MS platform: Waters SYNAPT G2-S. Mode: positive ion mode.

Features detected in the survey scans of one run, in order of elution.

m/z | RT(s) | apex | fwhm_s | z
136.464 | 832 | 4.8e2 | 31 | -
157.962 | 832 | 3.4e2 | 34 | -
110.962 | 832 | 3.3e2 | 36 | -
343.810 | 832 | 3.3e2 | 23 | -
231.892 | 832 | 3.0e2 | 39 | -
130.979 | 832 | 2.9e2 | 44 | -
171.420 | 832 | 2.8e2 | 24 | -
274.889 | 832 | 2.5e2 | 23 | -
308.860 | 832 | 2.5e2 | 40 | -
192.938 | 832 | 2.3e2 | 28 | -
201.867 | 832 | 2.0e2 | 24 | -
379.786 | 832 | 1.8e2 | 32 | -
155.959 | 832 | 1.8e2 | 43 | -
289.915 | 832 | 1.7e2 | 36 | -
199.944 | 832 | 1.5e2 | 44 | -
196.913 | 835 | 1.3e3 | 63 | -
101.941 | 835 | 1.3e3 | 44 | -
145.930 | 835 | 1.3e3 | 39 | -
411.756 | 835 | 1.2e3 | 31 | -
172.862 | 835 | 9.8e2 | 28 | -
186.956 | 835 | 6.8e2 | 52 | -
150.915 | 835 | 6.8e2 | 47 | -
140.972 | 835 | 3.8e2 | 31 | -
280.866 | 835 | 3.5e2 | 39 | -
238.936 | 835 | 3.5e2 | 40 | -
240.392 | 835 | 3.4e2 | 20 | -
277.888 | 835 | 2.9e2 | 31 | -
348.886 | 835 | 2.9e2 | 28 | -
224.910 | 835 | 2.8e2 | 52 | -
221.912 | 835 | 2.4e2 | 71 | -
183.959 | 835 | 2.2e2 | 31 | -
373.813 | 835 | 2.1e2 | 63 | -
408.852 | 835 | 2.0e2 | 31 | -
479.740 | 835 | 2.0e2 | 28 | -
260.862 | 840 | 5.8e2 | 43 | -
128.972 | 840 | 3.2e2 | 28 | -
247.881 | 840 | 2.7e2 | 31 | -
160.966 | 840 | 2.6e2 | 44 | -
182.933 | 840 | 1.4e2 | 28 | -
177.902 | 843 | 5.8e2 | 43 | -
196.410 | 843 | 3.5e2 | 31 | -
225.908 | 843 | 2.5e2 | 34 | -
263.859 | 843 | 2.5e2 | 40 | -
256.892 | 843 | 2.3e2 | 52 | -
263.903 | 843 | 2.1e2 | 31 | -
409.762 | 843 | 2.0e2 | 28 | -
216.875 | 843 | 1.9e2 | 20 | -
211.399 | 843 | 1.6e2 | 44 | -
227.938 | 843 | 1.5e2 | 31 | -
367.827 | 848 | 4.5e2 | 43 | -
169.907 | 848 | 3.4e2 | 23 | -
266.914 | 848 | 2.5e2 | 32 | -
168.918 | 848 | 2.2e2 | 47 | -
332.093 | 848 | 1.8e2 | 28 | -
247.889 | 851 | 7.0e2 | 39 | -
173.930 | 851 | 3.0e2 | 39 | -
220.113 | 851 | 2.4e2 | 63 | -
286.921 | 855 | 8.5e2 | 59 | -
210.941 | 855 | 4.1e2 | 47 | -
285.884 | 855 | 3.3e2 | 51 | -
445.809 | 855 | 2.6e2 | 24 | -
246.895 | 855 | 2.4e2 | 52 | -
210.928 | 855 | 2.2e2 | 31 | -
153.065 | 855 | 2.0e2 | 36 | -
326.865 | 859 | 1.3e2 | 20 | -
261.905 | 859 | 1.2e2 | 28 | -
296.873 | 859 | 1.2e2 | 28 | -
290.857 | 863 | 2.6e2 | 47 | -
168.925 | 871 | 2.1e2 | 47 | -
347.815 | 875 | 1.7e2 | 24 | -
193.932 | 879 | 2.3e2 | 19 | -
135.045 | 882 | 1.4e2 | 28 | -
